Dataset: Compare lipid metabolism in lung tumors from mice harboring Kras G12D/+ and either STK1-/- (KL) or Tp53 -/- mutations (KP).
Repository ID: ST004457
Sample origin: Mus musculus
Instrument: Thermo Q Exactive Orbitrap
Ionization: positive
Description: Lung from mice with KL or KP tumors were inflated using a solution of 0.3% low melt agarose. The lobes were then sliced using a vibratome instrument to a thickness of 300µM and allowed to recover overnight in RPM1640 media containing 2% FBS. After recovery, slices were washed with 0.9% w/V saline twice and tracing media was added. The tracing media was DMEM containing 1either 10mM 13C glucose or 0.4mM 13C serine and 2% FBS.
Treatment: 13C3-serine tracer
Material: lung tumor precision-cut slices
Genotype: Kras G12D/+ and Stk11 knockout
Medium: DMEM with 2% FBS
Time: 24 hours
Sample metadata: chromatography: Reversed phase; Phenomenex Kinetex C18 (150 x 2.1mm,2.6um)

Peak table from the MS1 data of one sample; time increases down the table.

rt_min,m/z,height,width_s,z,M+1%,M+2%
12.77,809.742,4.7e6,16,-,-,-
12.77,802.574,4.1e6,6,1,53,21
12.77,1490.151,2.0e6,5,-,-,-
12.77,894.755,1.3e6,18,-,-,-
12.77,876.669,1.1e6,6,1,59,-
12.77,661.550,9.3e5,6,-,-,-
12.77,931.843,9.1e5,9,-,-,-
12.77,690.544,8.3e5,14,-,-,-
12.77,823.668,6.6e5,8,-,-,-
12.77,1549.253,6.5e5,6,-,-,-
12.78,830.684,7.8e5,5,-,-,-
12.78,592.502,7.4e5,12,-,-,-
12.79,774.541,6.1e6,6,1,49,-
12.79,1591.187,1.3e6,6,1,72,-
12.79,1535.220,1.0e6,7,-,-,-
12.79,816.588,8.1e5,8,-,-,-
12.79,808.739,7.1e6,17,-,-,-
12.79,641.514,5.8e6,6,1,46,13
12.79,541.483,5.0e6,5,1,32,-
12.79,563.464,3.1e6,4,1,31,-
12.79,1600.225,3.1e6,9,1,118,57
12.79,1481.116,1.7e6,4,1,47,-
12.79,1491.156,1.2e6,8,-,-,-
12.79,663.496,1.0e6,4,-,-,-
12.79,867.684,8.1e5,4,-,-,-
12.79,716.595,7.6e5,6,-,-,-
12.80,623.503,3.1e6,6,1,41,-
12.80,925.725,2.1e6,7,-,-,-
12.80,851.710,1.8e6,6,1,79,-
12.80,1507.127,1.6e6,10,-,-,-
12.80,580.593,8.4e5,4,-,-,-
12.80,743.606,8.2e5,7,-,-,-
12.80,1533.143,7.7e5,7,-,-,-
12.80,1538.203,7.5e5,10,-,-,-
12.80,927.732,6.8e5,4,-,-,-
12.80,1557.157,6.1e5,9,-,-,-
12.81,860.614,1.8e6,19,-,-,-
12.81,812.543,1.5e6,8,-,-,-
12.81,596.525,1.3e6,5,-,-,-
12.81,810.745,1.2e6,17,-,-,-
